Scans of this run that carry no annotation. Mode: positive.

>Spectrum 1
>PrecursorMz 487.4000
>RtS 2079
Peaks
106.103/27
123.928/25
191.912/25
195.039/74
266.815/28
319.112/108
331.230/29
375.175/1000
431.238/273

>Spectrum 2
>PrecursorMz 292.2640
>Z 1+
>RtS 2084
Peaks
133.091/105
152.152/121
203.257/141
204.219/199
221.222/120
236.283/104
257.175/516
273.288/202
274.218/1000
275.254/668

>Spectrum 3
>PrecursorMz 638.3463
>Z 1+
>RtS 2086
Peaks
337.029/31
393.090/77
394.094/68
525.184/91
526.188/258
581.247/136
582.252/1000

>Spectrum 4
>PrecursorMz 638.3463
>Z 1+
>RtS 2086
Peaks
526.281/28
581.308/172
582.266/1000
583.239/26
621.313/135

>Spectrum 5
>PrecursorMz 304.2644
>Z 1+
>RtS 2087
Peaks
120.940/63
177.933/31
192.164/100
203.236/27
248.244/53
259.211/38
260.127/46
268.237/107
287.237/113
304.269/1000

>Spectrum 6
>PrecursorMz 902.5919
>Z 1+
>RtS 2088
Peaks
450.274/106
598.213/180
602.682/115
603.677/1000
621.389/701
622.775/113
663.981/206
828.519/128
846.111/109
886.108/243

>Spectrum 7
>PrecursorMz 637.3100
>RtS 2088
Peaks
393.091/65
525.185/188
581.249/1000
637.310/338

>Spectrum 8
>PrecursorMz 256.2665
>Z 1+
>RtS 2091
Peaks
102.129/1000
172.064/882
182.183/320
186.164/748
198.043/356
199.139/563
200.161/556
228.219/460
238.200/583
239.192/586

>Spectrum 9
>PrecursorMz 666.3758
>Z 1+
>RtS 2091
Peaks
215.146/31
223.054/30
271.209/66
279.117/86
335.181/108
433.159/44
453.128/68
509.191/386
565.254/175
621.317/1000

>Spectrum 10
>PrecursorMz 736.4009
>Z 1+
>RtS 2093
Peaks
191.145/24
213.127/92
356.125/141
546.263/1000
736.401/305

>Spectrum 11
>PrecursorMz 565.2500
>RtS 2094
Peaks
215.125/36
241.161/39
271.133/84
279.019/63
282.329/99
283.297/86
284.325/46
335.158/171
453.220/87
509.192/1000

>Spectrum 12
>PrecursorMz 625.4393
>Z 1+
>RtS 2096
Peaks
219.176/1000
282.287/200
284.268/190
311.296/240
407.179/308
435.160/551
436.172/274
445.111/159
454.930/164
508.269/184

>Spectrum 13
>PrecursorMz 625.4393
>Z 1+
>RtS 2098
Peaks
219.119/1000
406.258/270
407.193/327
417.360/318
418.248/372
419.212/401
568.371/439
569.353/924
607.674/359
616.459/439

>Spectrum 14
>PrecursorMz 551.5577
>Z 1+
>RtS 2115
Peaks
270.268/641
282.299/1000
461.466/69
463.394/74
479.487/76
493.421/80
495.177/178
506.467/69
533.431/210
534.465/86

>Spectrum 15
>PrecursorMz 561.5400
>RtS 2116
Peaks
280.297/1000
372.097/133
382.948/134
385.394/145
414.789/160
498.441/694
516.348/559
543.531/551
544.611/896
550.048/446

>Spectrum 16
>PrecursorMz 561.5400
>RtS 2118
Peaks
280.256/636
282.332/209
400.423/135
498.498/478
516.484/237
526.607/197
543.493/363
544.569/775
550.126/277
561.545/1000

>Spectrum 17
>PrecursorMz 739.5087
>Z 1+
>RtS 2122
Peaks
219.139/244
303.157/135
521.358/1000
522.426/66
683.550/21
721.627/49

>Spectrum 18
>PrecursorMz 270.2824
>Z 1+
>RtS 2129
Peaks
102.094/481
116.113/121
135.029/103
139.031/94
212.172/126
214.269/296
228.286/1000
235.097/128
252.247/357
253.176/723

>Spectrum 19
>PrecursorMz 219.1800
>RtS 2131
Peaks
95.050/9
105.046/14
141.002/119
203.145/9
219.177/1000

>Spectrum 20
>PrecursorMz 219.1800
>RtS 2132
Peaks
71.060/112
81.037/62
106.978/84
135.177/186
141.085/1000
145.175/63
159.173/67
163.176/374
201.173/562
202.196/220

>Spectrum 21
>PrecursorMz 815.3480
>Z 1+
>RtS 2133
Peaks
116.969/590
184.075/204
195.038/1000
197.106/38
219.178/52
299.939/37
311.876/41
328.947/42
332.188/35
672.428/38

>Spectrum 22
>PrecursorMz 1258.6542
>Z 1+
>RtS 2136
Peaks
904.342/336
939.801/323
975.121/524
1039.391/503
1097.003/349
1122.936/1000
1173.635/504
1198.801/217
1240.556/295
1241.886/248

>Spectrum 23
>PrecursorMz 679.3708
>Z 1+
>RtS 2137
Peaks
367.323/269
387.079/231
505.357/344
618.887/220
621.548/283
643.477/218
658.048/238
661.386/310
662.696/1000
664.158/636

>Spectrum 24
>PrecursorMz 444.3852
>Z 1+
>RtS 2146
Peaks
221.223/397
302.685/128
311.325/383
312.121/157
367.375/256
381.263/425
388.240/268
399.336/1000
426.405/501
427.360/888

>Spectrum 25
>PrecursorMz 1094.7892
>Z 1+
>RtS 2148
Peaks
311.241/1000
355.185/52
443.412/76
485.320/24
487.438/27
767.633/37
989.467/31
1033.835/35
1077.044/105
1077.782/866

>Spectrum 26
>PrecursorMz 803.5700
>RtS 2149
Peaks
203.095/109
219.124/965
220.148/1000
221.102/260
561.380/69
562.319/103
729.886/101
745.548/101
785.276/262
786.524/389

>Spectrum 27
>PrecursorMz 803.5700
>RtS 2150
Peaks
219.123/1000
220.134/563
221.121/127
561.433/71
617.758/54
712.913/70
716.666/59
730.579/68
785.396/131
786.454/548

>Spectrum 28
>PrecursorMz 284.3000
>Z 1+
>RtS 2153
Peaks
102.131/56
143.093/30
177.105/60
178.123/54
200.237/140
215.193/32
228.234/56
248.221/258
249.209/654
267.283/1000

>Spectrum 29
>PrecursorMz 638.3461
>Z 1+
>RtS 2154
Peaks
526.241/30
581.303/193
582.267/1000
583.250/41
621.332/167

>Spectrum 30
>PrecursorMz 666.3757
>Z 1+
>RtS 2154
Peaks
215.145/27
223.054/32
271.208/67
279.117/88
335.180/112
433.159/48
453.127/71
509.190/398
565.254/162
621.317/1000

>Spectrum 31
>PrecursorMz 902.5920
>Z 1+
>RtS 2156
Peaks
339.309/73
441.393/65
523.499/74
603.639/519
607.619/73
621.404/324
680.410/142
842.460/78
885.375/1000
886.409/120

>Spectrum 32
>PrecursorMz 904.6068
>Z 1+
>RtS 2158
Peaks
416.197/363
601.282/361
604.630/410
608.442/282
622.514/503
623.717/632
723.480/283
794.831/368
886.654/1000
887.761/841

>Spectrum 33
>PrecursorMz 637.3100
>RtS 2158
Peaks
353.191/24
393.091/60
525.185/189
581.249/1000
637.309/378

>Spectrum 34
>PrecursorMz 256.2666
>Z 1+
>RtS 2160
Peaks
88.119/1000
116.099/243
119.116/212
130.135/479
158.206/542
169.050/274
186.212/596
220.267/327
221.263/369
238.180/896

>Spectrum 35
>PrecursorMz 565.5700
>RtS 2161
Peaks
215.176/52
271.274/106
279.153/53
282.262/245
283.328/54
284.306/148
335.150/180
453.227/65
509.236/1000
510.311/62

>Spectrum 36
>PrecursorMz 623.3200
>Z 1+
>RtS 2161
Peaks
147.118/294
148.122/172
245.000/272
321.032/88
377.095/120
378.098/137
433.158/413
434.161/804
435.164/451
623.323/1000

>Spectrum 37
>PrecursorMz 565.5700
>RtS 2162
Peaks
271.167/115
279.151/56
282.264/281
283.230/63
284.288/164
335.149/146
453.150/79
509.185/1000
510.151/56
547.509/54

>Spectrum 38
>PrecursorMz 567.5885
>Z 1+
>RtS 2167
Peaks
283.350/236
284.313/870
405.420/124
455.224/80
495.407/1000
509.314/204
510.134/144
511.150/450
549.524/642
550.702/131

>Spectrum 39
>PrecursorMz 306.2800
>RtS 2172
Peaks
185.065/219
208.243/214
222.775/317
251.201/318
257.299/175
260.263/152
262.034/167
278.307/219
288.286/1000
289.355/664

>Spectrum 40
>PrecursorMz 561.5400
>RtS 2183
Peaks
280.254/622
282.355/176
418.145/173
488.328/137
498.489/461
505.330/183
516.440/412
526.610/306
543.354/156
544.576/1000

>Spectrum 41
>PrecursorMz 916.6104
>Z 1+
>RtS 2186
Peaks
309.280/215
311.349/227
612.375/191
621.544/378
637.422/1000
699.802/220
844.751/246
881.702/489
898.967/212
899.860/585

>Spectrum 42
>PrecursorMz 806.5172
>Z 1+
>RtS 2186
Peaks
152.008/41
184.075/63
219.176/41
241.159/27
370.177/177
588.346/130
806.515/1000

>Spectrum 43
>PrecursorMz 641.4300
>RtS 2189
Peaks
132.017/29
219.176/1000
255.869/39
423.330/95
424.236/33
448.861/29
471.028/35
523.566/29
585.264/65
585.331/40

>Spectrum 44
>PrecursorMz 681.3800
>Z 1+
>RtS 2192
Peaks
195.092/126
353.233/134
371.347/131
411.331/130
475.200/356
621.861/409
622.488/1000
636.235/117
649.346/278
663.561/174

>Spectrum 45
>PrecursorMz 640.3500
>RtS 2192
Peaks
256.013/50
297.282/308
327.373/48
388.199/66
433.157/90
434.156/59
527.190/63
528.193/70
583.250/220
584.256/1000

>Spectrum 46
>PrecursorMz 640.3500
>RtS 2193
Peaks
297.297/47
434.224/71
529.757/48
583.323/304
584.303/1000
585.305/89
586.622/41
605.407/44
622.565/169
623.422/854

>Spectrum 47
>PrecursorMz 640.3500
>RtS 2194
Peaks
433.161/28
434.191/80
583.271/277
584.352/657
585.414/55
605.608/26
621.683/22
623.347/1000
624.155/24
632.128/30

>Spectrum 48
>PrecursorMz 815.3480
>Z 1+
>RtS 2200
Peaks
116.969/258
133.087/53
184.075/116
195.038/1000

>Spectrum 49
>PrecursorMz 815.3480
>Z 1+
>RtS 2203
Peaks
183.994/26
194.986/1000
383.399/22
780.755/20
796.799/21
797.742/255
798.648/117

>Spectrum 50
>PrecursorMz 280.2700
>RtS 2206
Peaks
135.122/27
149.126/27
156.096/44
165.156/58
179.233/28
184.107/42
245.195/420
262.247/42
263.211/1000
280.274/110

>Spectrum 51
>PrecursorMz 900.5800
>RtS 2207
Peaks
280.284/487
601.607/263
621.319/1000
629.605/51
644.544/76
694.429/32
850.551/45
865.651/45
883.462/111
884.064/61

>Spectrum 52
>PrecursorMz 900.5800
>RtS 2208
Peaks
280.293/339
280.948/42
335.040/53
600.789/69
601.517/95
621.453/1000
622.779/100
676.337/43
844.532/46
882.645/131

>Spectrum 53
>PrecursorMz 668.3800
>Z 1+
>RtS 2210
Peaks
279.117/37
280.120/40
336.184/51
455.132/35
510.194/152
511.196/250
566.257/48
567.259/127
622.320/126
623.323/1000

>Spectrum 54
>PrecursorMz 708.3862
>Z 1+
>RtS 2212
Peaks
184.075/242
279.118/81
291.246/227
292.250/304
335.180/122
509.189/369
551.339/102
565.260/93
621.315/1000
678.359/258

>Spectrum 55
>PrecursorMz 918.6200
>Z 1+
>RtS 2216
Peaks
311.308/675
312.205/101
591.517/59
608.589/86
637.447/1000
685.829/59
863.496/55
874.635/76
883.543/130
901.672/611

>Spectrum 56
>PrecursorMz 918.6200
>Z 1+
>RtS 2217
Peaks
282.333/72
311.264/496
566.561/51
568.581/84
573.320/73
637.378/1000
862.698/51
898.033/61
899.917/76
901.527/774

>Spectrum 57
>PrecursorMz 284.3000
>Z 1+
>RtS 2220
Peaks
116.131/45
129.150/35
137.172/40
154.189/34
171.186/37
185.183/40
248.253/125
249.276/464
266.335/261
267.314/1000

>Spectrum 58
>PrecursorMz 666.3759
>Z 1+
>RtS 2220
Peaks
215.145/26
223.054/32
271.208/65
279.117/82
335.181/112
433.158/44
453.127/69
509.190/380
565.254/161
621.317/1000

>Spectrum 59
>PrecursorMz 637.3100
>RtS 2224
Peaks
353.191/66
393.091/83
525.185/214
581.247/1000
581.332/31
637.301/271

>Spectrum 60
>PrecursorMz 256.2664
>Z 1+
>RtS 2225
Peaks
86.094/137
88.060/1000
111.035/325
130.126/475
186.164/276
196.119/141
199.096/181
211.256/147
220.121/288
238.148/530

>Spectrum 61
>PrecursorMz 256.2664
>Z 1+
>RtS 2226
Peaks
115.943/303
142.122/425
157.876/296
201.018/189
205.155/121
210.129/153
221.247/232
228.212/1000
238.267/900
239.244/754

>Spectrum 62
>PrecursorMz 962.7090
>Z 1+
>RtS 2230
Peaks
309.177/25
311.235/798
353.229/23
355.261/40
443.289/69
635.424/35
901.735/22
945.021/106
945.698/1000

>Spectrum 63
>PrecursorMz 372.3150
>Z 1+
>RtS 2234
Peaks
116.969/295
117.973/95
159.017/58
195.038/1000
196.042/952
197.042/71
268.954/60
269.959/84
283.265/99
312.001/76

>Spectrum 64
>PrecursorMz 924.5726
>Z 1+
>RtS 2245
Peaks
465.262/508
531.442/523
556.423/1000
604.304/464
654.499/841
804.542/636
868.657/861
870.623/812
906.592/622
907.550/516

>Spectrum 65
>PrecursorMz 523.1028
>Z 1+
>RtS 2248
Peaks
405.417/37
431.117/70
433.453/81
450.441/37
451.403/42
465.561/28
489.040/145
504.534/121
505.161/1000
506.136/73

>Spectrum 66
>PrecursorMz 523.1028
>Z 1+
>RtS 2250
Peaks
387.412/44
405.407/37
431.107/69
433.228/54
450.437/38
451.461/38
459.414/27
489.135/103
505.097/1000
506.171/50

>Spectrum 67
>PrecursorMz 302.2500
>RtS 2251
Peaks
195.142/151
225.263/123
241.189/458
242.088/108
246.295/130
256.228/231
257.267/188
274.320/352
284.272/667
285.254/1000

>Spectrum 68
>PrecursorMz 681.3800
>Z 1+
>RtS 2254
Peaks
195.033/158
311.276/104
326.917/158
398.244/115
531.749/85
621.307/167
622.403/1000
636.308/124
637.456/111
664.398/138

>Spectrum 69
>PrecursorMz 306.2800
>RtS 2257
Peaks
109.136/130
188.134/134
192.124/247
208.113/256
246.234/327
247.197/510
248.285/240
262.268/314
288.304/1000
289.323/656

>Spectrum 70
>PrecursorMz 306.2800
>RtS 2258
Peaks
124.095/276
142.149/250
169.163/201
206.248/313
207.204/886
218.106/403
246.227/272
250.280/383
261.210/289
289.253/1000

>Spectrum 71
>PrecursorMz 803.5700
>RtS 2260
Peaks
203.104/104
204.167/102
219.133/1000
220.155/882
221.180/262
730.521/123
745.548/93
768.615/140
785.623/230
786.606/396

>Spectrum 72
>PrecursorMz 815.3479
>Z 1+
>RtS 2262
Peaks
116.969/311
157.929/28
169.006/23
184.076/156
195.038/1000
250.076/24
268.149/24
311.298/65
312.303/28
767.272/23

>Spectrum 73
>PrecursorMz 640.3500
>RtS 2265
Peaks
353.192/185
354.194/398
355.198/468
356.200/204
433.152/76
527.239/104
528.239/100
583.298/461
584.228/310
584.305/1000

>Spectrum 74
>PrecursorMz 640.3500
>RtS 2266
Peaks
353.200/28
354.228/54
355.230/44
359.351/47
528.297/39
582.381/63
583.333/582
584.324/1000
585.230/63
623.381/274

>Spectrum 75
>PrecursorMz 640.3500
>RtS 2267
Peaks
354.328/39
355.304/44
359.284/68
528.362/36
582.414/97
583.339/552
584.322/1000
585.506/64
622.536/59
623.495/242

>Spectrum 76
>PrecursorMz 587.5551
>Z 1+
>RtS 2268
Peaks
115.113/129
144.930/126
152.008/172
156.845/122
165.033/256
353.190/946
354.191/177
370.178/223
494.876/125
587.552/1000

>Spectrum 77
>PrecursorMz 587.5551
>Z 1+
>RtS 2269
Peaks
353.175/224
354.101/116
370.185/179
515.480/129
527.297/104
531.339/199
532.211/128
569.501/422
570.458/990
587.550/1000

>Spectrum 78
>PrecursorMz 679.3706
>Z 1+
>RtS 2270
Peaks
184.165/254
371.348/309
544.439/1000
623.386/195
643.873/165
645.724/207
647.541/430
657.727/369
661.357/291
662.563/244

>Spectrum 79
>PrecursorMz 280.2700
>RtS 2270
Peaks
95.087/56
109.102/58
114.093/37
123.118/47
128.108/38
165.165/46
179.181/37
245.229/298
263.240/490
280.266/1000

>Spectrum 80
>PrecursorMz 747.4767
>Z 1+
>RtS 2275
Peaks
111.093/1000
133.088/91
184.075/913
185.078/121
297.169/49
350.139/47
363.004/49
423.065/46
467.291/50
725.479/51

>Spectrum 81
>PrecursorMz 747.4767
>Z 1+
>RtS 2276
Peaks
184.107/698
356.342/292
576.459/272
605.716/448
606.653/1000
630.916/293
673.636/341
704.572/290
712.454/270
739.091/645

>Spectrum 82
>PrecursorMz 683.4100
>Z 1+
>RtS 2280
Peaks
353.191/159
354.195/168
526.227/47
581.286/91
582.290/432
637.347/66
638.352/1000

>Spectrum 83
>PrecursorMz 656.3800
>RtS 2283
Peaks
373.271/27
599.380/41
600.380/98
611.387/500
637.564/21
638.754/162
639.407/1000

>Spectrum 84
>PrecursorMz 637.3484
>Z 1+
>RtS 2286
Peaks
165.033/110
229.101/24
239.086/17
241.065/63
297.128/94
353.191/829
393.091/21
525.226/178
581.289/836
637.349/1000

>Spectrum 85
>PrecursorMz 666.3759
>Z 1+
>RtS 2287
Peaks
215.145/24
223.054/30
271.208/66
279.117/89
335.181/102
433.159/53
453.127/66
509.190/401
565.254/161
621.317/1000

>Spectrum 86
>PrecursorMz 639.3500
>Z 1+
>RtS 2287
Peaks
165.033/748
166.036/207
353.191/626
354.195/1000
355.197/569
526.225/204
527.228/258
582.289/343
583.292/646
639.356/338

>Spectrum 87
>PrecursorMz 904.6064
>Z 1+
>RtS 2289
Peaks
284.297/189
311.226/1000
370.259/226
604.920/297
605.630/283
621.431/384
706.411/307
724.376/228
846.345/215
886.635/464

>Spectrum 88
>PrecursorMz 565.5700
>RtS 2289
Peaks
215.144/254
223.053/226
271.208/321
279.117/386
335.180/324
377.093/127
392.260/75
453.128/345
509.190/1000
525.188/130

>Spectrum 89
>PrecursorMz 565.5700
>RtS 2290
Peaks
215.186/33
271.205/98
279.096/64
282.284/473
284.313/284
335.150/184
377.071/33
453.196/67
509.230/1000
510.343/38

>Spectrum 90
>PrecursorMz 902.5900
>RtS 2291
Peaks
311.320/844
603.629/1000
621.506/132
629.768/143
690.458/158
782.666/108
817.625/127
828.608/158
871.856/162
885.720/204

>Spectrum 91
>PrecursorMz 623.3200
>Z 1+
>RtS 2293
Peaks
147.118/232
148.122/137
245.000/192
321.031/69
377.095/94
378.099/103
433.158/380
434.161/726
435.164/387
623.323/1000

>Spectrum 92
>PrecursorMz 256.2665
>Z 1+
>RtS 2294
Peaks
102.131/274
116.110/495
125.122/162
177.198/122
203.248/203
210.175/118
214.101/185
228.264/257
238.149/1000
239.277/432

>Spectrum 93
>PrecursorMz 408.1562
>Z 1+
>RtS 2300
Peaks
278.275/885
295.101/199
296.154/457
310.205/386
312.198/1000
342.166/494
374.129/745
389.476/149
390.375/560
391.357/595

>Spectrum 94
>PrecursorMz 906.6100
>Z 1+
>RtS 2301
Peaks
575.260/262
623.511/306
624.587/292
627.150/357
637.288/1000
736.592/161
746.365/210
797.600/165
861.486/315
889.531/225

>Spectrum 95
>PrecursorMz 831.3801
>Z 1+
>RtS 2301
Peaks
116.969/602
133.087/43
134.980/29
195.038/1000
311.298/581
312.301/119
353.191/68
581.287/55
637.348/37

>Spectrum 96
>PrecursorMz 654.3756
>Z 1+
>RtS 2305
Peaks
125.128/70
159.952/77
219.844/67
311.296/202
362.030/77
509.185/114
581.249/182
598.220/111
619.439/72
637.310/1000

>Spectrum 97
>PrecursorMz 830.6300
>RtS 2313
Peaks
311.262/678
355.299/28
443.324/66
637.407/95
812.973/116
813.608/1000

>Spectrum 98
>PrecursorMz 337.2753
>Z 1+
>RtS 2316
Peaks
221.196/55
225.050/81
264.329/49
267.263/84
281.319/334
301.338/96
306.362/78
307.289/1000
319.286/695
320.335/192

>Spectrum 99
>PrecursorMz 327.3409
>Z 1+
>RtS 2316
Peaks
95.087/103
97.102/118
98.985/901
105.035/152
109.102/102
137.025/580
153.071/81
174.994/84
215.072/1000
233.039/163

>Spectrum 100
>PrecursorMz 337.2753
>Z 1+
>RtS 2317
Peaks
203.041/103
239.200/148
246.266/185
263.266/91
280.326/187
281.295/534
301.339/182
307.289/1000
319.302/840
320.351/288

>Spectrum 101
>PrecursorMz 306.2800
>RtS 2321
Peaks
148.133/247
151.107/408
233.286/214
236.216/337
247.241/428
250.186/323
262.223/204
276.190/321
288.324/1000
289.341/884

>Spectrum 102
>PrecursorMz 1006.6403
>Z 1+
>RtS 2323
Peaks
311.352/578
506.316/463
635.494/894
653.410/1000
699.035/453
723.322/656
743.136/475
948.642/797
985.747/488
988.527/476

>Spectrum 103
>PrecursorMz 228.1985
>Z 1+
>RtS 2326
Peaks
129.142/23
175.119/354
193.152/867
210.171/154
211.165/1000

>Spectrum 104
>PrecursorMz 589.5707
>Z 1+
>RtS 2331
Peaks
263.291/147
306.374/1000
449.393/263
468.353/112
530.503/116
531.515/113
533.522/105
554.576/107
571.664/206
572.556/270

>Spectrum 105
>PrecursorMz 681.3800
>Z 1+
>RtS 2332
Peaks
355.858/199
398.439/120
509.949/77
546.762/75
621.634/242
622.428/1000
651.215/147
663.465/155
664.598/85
673.130/244

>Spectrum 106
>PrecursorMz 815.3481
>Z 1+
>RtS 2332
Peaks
116.969/585
125.001/41
173.155/29
184.075/241
195.038/1000
202.108/23
267.088/29
562.256/29
745.611/26
770.451/24

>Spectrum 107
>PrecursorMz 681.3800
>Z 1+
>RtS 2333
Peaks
329.140/159
398.219/132
621.426/395
622.391/1000
623.348/156
636.071/141
651.141/145
661.538/177
663.405/181
673.259/256

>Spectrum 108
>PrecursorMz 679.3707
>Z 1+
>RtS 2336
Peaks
263.295/329
312.190/1000
423.293/474
505.396/830
513.463/360
547.372/634
621.324/479
635.378/460
661.278/358
662.432/604

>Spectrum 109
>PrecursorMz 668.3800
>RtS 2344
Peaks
272.212/28
335.179/25
336.184/46
337.186/39
510.195/115
511.196/181
566.257/43
567.260/163
622.319/109
623.324/1000

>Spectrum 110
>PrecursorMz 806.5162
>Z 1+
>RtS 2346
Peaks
152.008/46
184.075/85
219.176/34
241.159/32
370.178/180
588.347/127
806.516/1000

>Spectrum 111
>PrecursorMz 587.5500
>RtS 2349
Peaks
219.183/61
370.333/100
445.155/151
530.386/182
531.361/165
542.550/88
552.511/105
569.555/191
570.519/595
587.558/1000

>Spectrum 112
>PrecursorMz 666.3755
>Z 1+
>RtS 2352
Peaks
215.145/75
223.054/186
271.208/122
279.117/219
335.180/98
433.159/272
453.128/227
509.190/547
565.254/78
621.317/1000

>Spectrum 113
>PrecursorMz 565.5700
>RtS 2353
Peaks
241.179/31
271.181/90
279.116/45
282.248/655
282.888/40
284.306/360
335.257/145
453.178/63
509.222/1000
510.322/44

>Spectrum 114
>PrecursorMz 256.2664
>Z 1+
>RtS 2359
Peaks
143.033/110
210.185/74
211.182/202
214.236/614
221.255/195
238.161/1000
239.260/536

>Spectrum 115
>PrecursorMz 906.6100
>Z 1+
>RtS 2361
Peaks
199.201/176
548.217/235
583.543/145
601.476/135
622.344/242
623.338/1000
708.205/186
735.637/126
862.896/134
888.648/132

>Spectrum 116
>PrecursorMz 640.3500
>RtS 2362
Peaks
133.088/83
257.241/61
355.195/68
378.090/54
433.157/74
434.163/99
527.187/97
528.193/72
583.254/260
584.256/1000

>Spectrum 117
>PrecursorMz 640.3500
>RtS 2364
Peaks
282.253/65
315.383/53
359.396/48
387.214/47
433.226/74
434.219/79
583.220/246
584.307/720
622.784/299
623.474/1000

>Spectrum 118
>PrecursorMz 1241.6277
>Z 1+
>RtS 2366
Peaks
469.464/306
621.390/1000
773.097/311
957.683/84
959.347/102
1071.779/174
1099.536/93
1213.166/145
1219.284/107
1241.614/732

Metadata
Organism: Mus musculus
Mass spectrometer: LTQ Orbitrap Velos
Preparation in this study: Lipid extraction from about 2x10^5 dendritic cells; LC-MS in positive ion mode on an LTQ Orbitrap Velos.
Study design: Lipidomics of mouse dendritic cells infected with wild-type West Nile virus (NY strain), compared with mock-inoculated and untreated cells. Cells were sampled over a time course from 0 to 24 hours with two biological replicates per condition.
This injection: treatment: West Nile virus wild type (WNV-NY); method: lipidomics, positive mode, LTQ Orbitrap Velos; time: 12 h; material: dendritic cells
Project: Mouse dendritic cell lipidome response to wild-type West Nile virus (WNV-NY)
